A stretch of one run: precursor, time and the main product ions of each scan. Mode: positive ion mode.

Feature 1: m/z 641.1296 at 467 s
m/z 145.030|3%;163.037|4%;177.054|100%;178.058|9%;179.076|4%;303.051|13%;315.053|4%;321.088|9%;333.064|4%;339.108|12%;340.112|4%;466.826|3%

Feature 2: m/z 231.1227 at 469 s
m/z 79.055|10%;81.070|17%;85.034|7%;91.052|15%;93.071|27%;95.012|100%;96.018|6%;105.069|22%;107.107|5%;109.064|12%;119.082|9%;121.063|8%;121.101|22%;171.092|7%

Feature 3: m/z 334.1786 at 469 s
m/z 81.068|6%;93.068|6%;97.065|8%;99.044|100%;100.045|9%;101.022|7%;107.097|5%;111.045|5%;113.022|30%;121.101|6%;139.037|5%;153.055|47%;165.124|5%;165.166|4%;171.062|69%;172.071|8%;175.104|5%;181.047|7%;199.062|35%;206.114|5%;217.073|14%;234.143|5%

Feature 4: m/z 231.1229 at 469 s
m/z 69.071|3%;77.038|6%;79.056|6%;81.068|12%;82.072|4%;91.054|9%;93.071|30%;95.013|100%;96.018|6%;105.069|17%;109.064|7%;121.059|3%;121.101|32%;122.101|4%;143.090|5%;145.104|3%;147.099|3%;167.098|3%;180.091|4%;201.084|3%

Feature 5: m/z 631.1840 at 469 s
m/z 81.070|32%;93.068|9%;97.026|7%;121.098|9%;145.083|6%;149.095|74%;150.107|12%;167.106|100%;168.111|7%;237.115|6%;293.133|31%;303.048|86%;304.051|23%;311.149|31%;312.149|6%;329.158|36%;330.152|7%;613.319|6%;615.164|6%

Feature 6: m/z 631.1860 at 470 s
m/z 81.070|35%;82.069|4%;121.099|9%;127.040|5%;139.110|4%;149.096|100%;150.097|11%;167.106|66%;168.111|10%;293.138|25%;303.050|97%;304.051|23%;305.047|3%;311.154|26%;312.166|6%;319.140|4%;329.160|34%;330.171|3%

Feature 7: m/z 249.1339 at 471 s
m/z 71.047|4%;81.070|6%;83.048|5%;85.065|8%;86.079|5%;91.053|6%;93.068|26%;94.073|4%;95.013|100%;96.018|4%;99.044|12%;105.069|10%;106.077|6%;107.081|6%;109.065|9%;119.085|7%;121.100|72%;122.104|11%;148.086|4%;167.069|4%

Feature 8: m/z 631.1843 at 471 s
m/z 81.069|27%;93.069|6%;97.029|4%;121.101|11%;127.042|4%;139.109|10%;145.048|4%;149.096|83%;150.099|11%;167.107|67%;168.109|13%;293.139|14%;294.147|3%;303.048|100%;304.051|13%;305.053|5%;311.149|32%;312.150|8%;329.160|29%;330.167|7%;345.051|3%

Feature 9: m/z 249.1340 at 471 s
m/z 81.033|8%;81.070|7%;84.055|4%;85.064|9%;91.050|4%;93.070|25%;95.013|100%;95.085|5%;96.016|5%;99.046|8%;105.070|14%;109.022|5%;109.064|6%;109.106|4%;117.067|6%;119.083|4%;121.102|44%;122.106|5%;143.085|6%;147.088|7%;149.059|4%;213.125|4%

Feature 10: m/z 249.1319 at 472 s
m/z 69.068|5%;79.053|5%;81.068|6%;83.048|4%;85.065|13%;91.053|4%;93.069|32%;95.013|100%;96.019|9%;99.041|7%;105.068|5%;109.071|6%;119.085|6%;121.099|59%;122.101|6%;133.100|6%;147.077|5%;149.064|3%

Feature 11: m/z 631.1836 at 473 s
m/z 79.053|3%;81.068|36%;93.072|3%;121.103|11%;127.036|3%;139.111|7%;145.049|4%;149.096|100%;150.098|14%;167.106|80%;168.108|10%;293.137|20%;294.138|6%;303.048|94%;304.053|16%;311.148|24%;312.151|7%;329.158|24%;330.163|9%

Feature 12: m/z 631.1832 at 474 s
m/z 81.069|29%;93.071|3%;121.101|15%;139.113|7%;149.095|100%;150.099|10%;167.107|65%;168.111|10%;293.133|20%;303.049|100%;304.053|13%;311.150|34%;312.148|6%;329.159|30%;330.161|6%

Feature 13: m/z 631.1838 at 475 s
m/z 81.070|38%;97.031|3%;121.100|15%;127.039|5%;139.111|8%;145.050|7%;149.096|96%;150.101|12%;167.106|82%;168.108|8%;293.138|17%;303.048|100%;304.052|18%;311.148|32%;312.151|11%;329.155|42%;330.160|7%

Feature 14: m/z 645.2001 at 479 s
m/z 81.066|5%;128.039|6%;177.054|5%;217.060|5%;317.062|100%;318.069|14%;350.231|6%;627.207|11%;628.251|5%

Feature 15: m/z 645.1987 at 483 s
m/z 167.102|4%;317.064|100%;318.069|18%;319.072|4%;627.203|10%;628.202|7%

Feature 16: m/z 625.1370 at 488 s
m/z 85.029|6%;145.022|5%;163.037|15%;177.053|53%;178.060|5%;179.062|4%;287.054|100%;287.224|5%;288.054|13%;301.070|74%;302.083|9%;321.099|11%;325.098|9%;339.102|5%;426.435|4%

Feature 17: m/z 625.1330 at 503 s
m/z 145.036|3%;177.054|100%;178.060|13%;287.052|16%;317.064|5%;321.092|11%;339.107|7%

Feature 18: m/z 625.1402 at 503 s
m/z 145.035|6%;177.054|100%;178.059|12%;195.069|4%;287.053|19%;317.060|3%;339.107|11%

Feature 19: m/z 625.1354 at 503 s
m/z 131.902|4%;159.092|3%;163.039|4%;177.054|100%;178.052|17%;183.058|3%;195.054|6%;287.055|17%;288.063|4%;321.096|7%;321.143|4%;339.099|10%;439.126|4%

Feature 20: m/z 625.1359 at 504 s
m/z 117.035|3%;163.038|5%;167.104|4%;177.054|100%;178.056|15%;195.060|3%;287.049|14%;315.107|4%;321.099|8%;321.196|3%;322.106|3%;339.109|10%;339.166|4%;396.122|5%

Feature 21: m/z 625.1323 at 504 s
m/z 145.032|4%;163.047|4%;177.055|100%;178.062|9%;211.100|4%;287.050|16%;321.094|9%;330.054|3%;339.102|12%;340.118|4%

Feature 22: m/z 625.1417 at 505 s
m/z 145.026|3%;177.054|100%;177.119|4%;178.055|12%;195.060|4%;287.056|12%;288.055|5%;317.068|5%;321.097|11%;339.110|8%;398.135|3%;565.258|4%

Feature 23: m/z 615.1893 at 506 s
m/z 81.069|20%;121.104|10%;149.095|60%;150.099|11%;151.117|5%;167.107|45%;168.110|5%;205.120|5%;287.053|100%;288.057|12%;293.132|10%;311.148|18%;312.159|7%;329.157|22%;330.161|6%

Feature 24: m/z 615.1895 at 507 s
m/z 81.070|21%;93.089|3%;121.099|9%;127.040|5%;145.057|4%;149.096|77%;149.168|3%;150.097|9%;151.100|3%;167.107|44%;168.111|10%;237.082|5%;287.053|100%;288.057|23%;293.134|12%;294.149|7%;311.146|25%;329.158|23%;329.204|8%;330.158|5%;597.196|6%

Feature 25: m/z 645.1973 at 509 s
m/z 149.095|14%;167.116|5%;317.069|100%;317.231|4%;318.069|26%;627.209|14%;628.191|8%

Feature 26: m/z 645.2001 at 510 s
m/z 149.098|12%;163.038|5%;168.123|5%;311.166|8%;317.063|100%;318.068|16%;627.199|18%;628.198|9%

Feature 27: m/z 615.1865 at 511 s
m/z 81.070|5%;121.099|3%;149.094|34%;150.097|5%;167.107|16%;287.055|100%;288.058|14%;293.135|7%;311.151|6%;329.159|8%;597.193|12%;598.206|4%

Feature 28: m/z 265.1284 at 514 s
m/z 69.070|63%;81.069|52%;83.048|12%;93.071|17%;95.085|20%;99.043|18%;105.034|14%;105.068|17%;117.069|13%;121.099|13%;123.044|15%;123.116|100%;124.119|15%;131.086|19%;151.075|11%;159.080|10%;163.073|14%;173.134|24%;179.073|11%;183.069|13%;183.117|12%;201.128|21%

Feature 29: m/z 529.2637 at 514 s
m/z 99.045|6%;105.032|12%;123.045|8%;123.117|9%;161.095|6%;163.070|7%;165.056|9%;183.066|100%;184.072|8%;189.086|6%;203.104|10%;219.135|9%;229.123|6%;233.121|7%;247.135|18%;248.127|6%;265.144|17%;271.148|5%;284.243|5%;329.216|10%;347.220|10%;511.264|10%

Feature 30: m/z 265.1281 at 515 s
m/z 69.069|69%;81.071|31%;93.068|8%;95.085|11%;99.042|8%;105.034|11%;105.070|13%;109.063|9%;117.068|10%;123.043|17%;123.117|100%;124.121|9%;131.086|12%;135.082|8%;145.099|8%;159.082|8%;165.053|9%;173.136|12%;179.069|8%;183.066|10%;183.115|8%;201.126|20%

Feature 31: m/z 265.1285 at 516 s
m/z 69.070|52%;81.068|39%;93.070|8%;95.085|10%;105.070|13%;109.101|9%;117.069|13%;119.084|8%;121.101|8%;123.044|13%;123.116|100%;124.119|9%;131.086|13%;145.096|9%;151.076|9%;173.058|8%;173.130|19%;183.063|14%;183.115|9%;201.125|17%;219.140|9%;229.122|8%

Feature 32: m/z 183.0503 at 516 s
m/z 65.040|20%;67.054|100%;71.049|12%;77.038|35%;79.054|13%;81.035|10%;81.076|7%;83.009|5%;84.955|6%;85.028|6%;91.055|22%;92.058|6%;95.049|100%;97.033|6%;99.043|6%;105.035|14%;109.065|13%;119.052|8%;123.045|40%;125.021|5%;139.037|6%;153.069|5%

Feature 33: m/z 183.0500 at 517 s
m/z 65.037|14%;67.054|100%;77.038|19%;79.054|9%;81.067|6%;83.011|11%;91.053|15%;93.084|4%;95.048|89%;96.054|3%;97.030|6%;99.047|5%;105.036|9%;109.065|17%;119.053|4%;121.099|4%;123.044|18%;123.078|4%;124.042|5%;125.020|6%;137.058|9%;168.117|4%

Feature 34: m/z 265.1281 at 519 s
m/z 67.054|7%;69.069|46%;81.070|29%;95.085|13%;105.068|10%;107.087|8%;117.068|8%;119.086|7%;121.062|10%;121.102|7%;123.044|14%;123.117|100%;124.121|7%;131.084|9%;145.100|9%;163.075|6%;173.058|6%;173.132|13%;179.066|8%;183.065|11%;201.128|15%;229.119|8%

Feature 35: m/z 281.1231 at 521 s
m/z 83.049|100%;84.054|7%;93.066|3%;95.009|3%;95.050|13%;99.045|3%;105.033|34%;109.063|3%;121.072|4%;123.043|26%;123.092|7%;123.120|6%;124.045|4%;137.059|11%;163.073|5%;165.053|19%;179.061|3%;183.067|4%;217.127|5%;219.168|4%

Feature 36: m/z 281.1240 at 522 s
m/z 69.072|3%;83.049|100%;84.052|6%;91.058|3%;95.011|4%;95.048|10%;105.034|36%;106.033|4%;123.045|32%;124.050|5%;133.067|3%;137.059|9%;147.096|3%;165.054|16%;183.061|14%;221.108|5%

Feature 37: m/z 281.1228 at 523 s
m/z 83.049|100%;84.055|5%;93.070|4%;95.048|15%;105.033|27%;106.037|4%;123.044|28%;124.046|3%;137.061|14%;165.053|13%;183.063|8%;221.115|3%

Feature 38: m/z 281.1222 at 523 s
m/z 67.049|3%;77.040|6%;81.067|4%;83.049|100%;84.051|8%;95.010|3%;95.050|13%;97.028|3%;105.033|57%;123.044|43%;137.062|13%;163.081|4%;165.048|19%;166.067|5%;183.064|14%

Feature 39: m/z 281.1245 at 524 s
m/z 83.049|100%;84.053|4%;95.048|14%;105.033|38%;123.044|30%;124.047|3%;137.062|8%;163.046|4%;165.054|12%;183.063|10%;184.072|4%

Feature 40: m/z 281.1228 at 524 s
m/z 83.049|100%;84.050|6%;93.065|3%;95.048|16%;105.033|32%;123.042|34%;137.060|10%;165.055|17%;183.063|21%

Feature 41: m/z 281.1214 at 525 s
m/z 69.067|3%;83.049|100%;84.049|7%;95.014|3%;95.048|9%;105.032|22%;107.049|3%;123.043|33%;124.052|3%;137.061|9%;165.053|11%;183.063|24%;184.067|3%

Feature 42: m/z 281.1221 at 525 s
m/z 67.052|3%;83.049|100%;84.055|5%;95.048|8%;105.033|12%;105.072|4%;123.044|35%;125.024|3%;137.059|6%;141.050|5%;149.100|3%;165.057|13%;183.063|34%

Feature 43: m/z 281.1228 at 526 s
m/z 67.053|4%;83.049|100%;84.053|7%;95.051|13%;105.033|9%;123.045|34%;123.112|3%;125.022|4%;137.060|5%;141.056|4%;165.056|10%;183.069|20%;184.076|4%

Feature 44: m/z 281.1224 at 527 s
m/z 83.049|100%;84.053|4%;95.048|11%;105.034|3%;123.043|41%;124.045|3%;137.058|5%;165.055|11%;183.065|34%

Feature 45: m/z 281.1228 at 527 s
m/z 67.054|3%;83.049|100%;84.052|7%;95.049|12%;123.043|44%;124.045|4%;125.020|3%;165.055|13%;183.064|38%;184.067|4%

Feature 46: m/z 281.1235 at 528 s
m/z 67.054|6%;83.049|100%;84.051|5%;95.050|11%;123.043|39%;137.061|5%;141.056|3%;165.055|9%;183.065|33%;184.068|4%

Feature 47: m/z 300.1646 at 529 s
m/z 69.069|12%;79.061|9%;81.068|15%;83.011|100%;83.049|41%;84.050|7%;95.011|6%;101.024|21%;105.065|6%;123.051|7%;123.117|24%;125.059|19%;137.136|8%;147.122|7%;151.083|6%;165.144|5%;183.063|46%;184.066|17%

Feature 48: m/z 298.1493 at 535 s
m/z 67.053|6%;79.053|4%;83.011|7%;83.048|61%;84.054|4%;95.048|15%;123.043|48%;124.047|4%;137.058|5%;141.053|4%;165.053|14%;183.066|100%;184.068|11%

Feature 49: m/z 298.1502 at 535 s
m/z 67.054|4%;83.049|64%;84.052|5%;95.050|11%;123.045|43%;125.023|3%;141.049|4%;165.056|17%;183.064|100%;184.069|11%

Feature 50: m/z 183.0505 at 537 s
m/z 53.043|7%;65.039|32%;67.053|100%;69.032|9%;71.045|7%;77.042|14%;78.039|8%;79.051|10%;81.073|8%;83.010|10%;91.056|11%;95.049|70%;97.028|9%;105.038|19%;109.077|9%;119.047|5%;123.044|37%

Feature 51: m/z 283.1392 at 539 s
m/z 69.069|6%;83.011|5%;83.049|100%;84.053|15%;95.050|17%;96.054|6%;97.031|4%;105.032|22%;106.036|7%;109.063|6%;121.101|4%;123.043|66%;123.114|8%;124.045|11%;135.074|5%;137.060|20%;141.052|5%;165.053|30%;166.056|7%;183.065|40%;184.074|11%;185.069|6%

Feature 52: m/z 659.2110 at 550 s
m/z 149.095|8%;312.148|6%;331.078|100%;332.086|26%;348.126|5%;641.224|20%;642.206|13%;643.223|10%

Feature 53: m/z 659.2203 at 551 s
m/z 93.071|7%;149.098|27%;209.155|6%;311.146|10%;313.171|7%;329.148|7%;331.081|100%;331.272|6%;332.080|18%;539.184|5%;641.218|27%;642.207|22%;642.317|7%

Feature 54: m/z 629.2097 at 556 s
m/z 149.096|7%;167.109|12%;293.168|6%;301.069|100%;302.068|17%;302.126|6%;611.206|18%;612.224|17%

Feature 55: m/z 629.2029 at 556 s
m/z 85.016|6%;149.097|13%;301.069|100%;301.230|5%;302.075|24%;312.148|4%;611.207|17%;611.280|7%;612.217|5%

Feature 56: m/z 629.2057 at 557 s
m/z 101.083|4%;149.100|18%;167.104|7%;194.136|6%;301.067|100%;302.075|19%;591.201|4%;611.227|17%;612.201|11%

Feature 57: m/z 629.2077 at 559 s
m/z 149.096|17%;293.136|7%;301.069|100%;301.156|7%;302.073|13%;303.092|5%;306.139|6%;352.739|6%;476.762|6%;517.779|7%;611.195|15%;612.211|9%

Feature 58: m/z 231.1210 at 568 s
m/z 77.035|6%;79.054|6%;81.068|8%;91.057|6%;93.072|23%;95.012|100%;96.017|8%;96.036|6%;105.068|12%;119.084|11%;121.100|35%;133.103|6%;186.127|7%

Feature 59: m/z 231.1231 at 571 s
m/z 67.054|10%;79.055|6%;81.033|7%;81.069|14%;83.051|21%;83.084|6%;91.052|6%;93.070|21%;95.013|100%;96.019|6%;97.028|10%;105.069|18%;119.090|5%;121.099|26%;135.088|5%;136.091|6%;142.081|6%;149.096|7%;157.102|5%;159.112|6%

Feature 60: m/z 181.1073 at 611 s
m/z 67.055|11%;71.049|9%;77.038|40%;79.055|31%;81.069|16%;91.054|23%;93.069|43%;94.071|7%;95.049|8%;95.085|25%;105.072|10%;107.049|100%;107.084|50%;108.051|6%;120.090|7%;121.063|14%;121.100|22%;135.116|31%;139.074|11%;145.105|14%;163.116|10%;164.110|8%

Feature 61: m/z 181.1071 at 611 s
m/z 67.051|4%;69.068|6%;71.050|3%;77.039|34%;79.053|25%;91.055|9%;93.070|17%;95.088|10%;97.062|4%;105.042|5%;105.070|6%;107.049|100%;107.085|23%;108.053|8%;121.065|6%;121.101|14%;135.047|7%;135.117|19%;136.118|4%;145.098|6%;163.111|8%

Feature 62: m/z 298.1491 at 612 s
m/z 69.066|7%;79.052|8%;99.042|6%;107.050|38%;111.038|7%;121.028|29%;121.104|7%;125.018|5%;135.043|26%;139.036|13%;153.055|87%;154.055|19%;163.038|78%;164.038|10%;175.114|5%;181.048|100%;182.053|9%;199.055|8%;199.113|5%;207.095|6%;217.123|9%;227.104|6%

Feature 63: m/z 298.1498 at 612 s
m/z 85.066|9%;86.065|5%;93.070|5%;99.047|6%;107.049|25%;108.055|5%;111.041|6%;121.028|16%;135.042|26%;139.037|9%;153.054|100%;154.060|6%;161.056|7%;163.040|66%;164.042|4%;181.049|96%;182.053|5%;189.125|7%;199.067|5%;199.114|6%;201.114|6%;217.119|6%

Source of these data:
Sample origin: Eremophila veronica
Instrument: micrOTOF-Q II
Preparation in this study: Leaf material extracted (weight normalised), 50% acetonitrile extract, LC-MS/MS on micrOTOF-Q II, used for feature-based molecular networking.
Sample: setting: eremean; material: leaf extract; phylogenetic clade: h3
Title: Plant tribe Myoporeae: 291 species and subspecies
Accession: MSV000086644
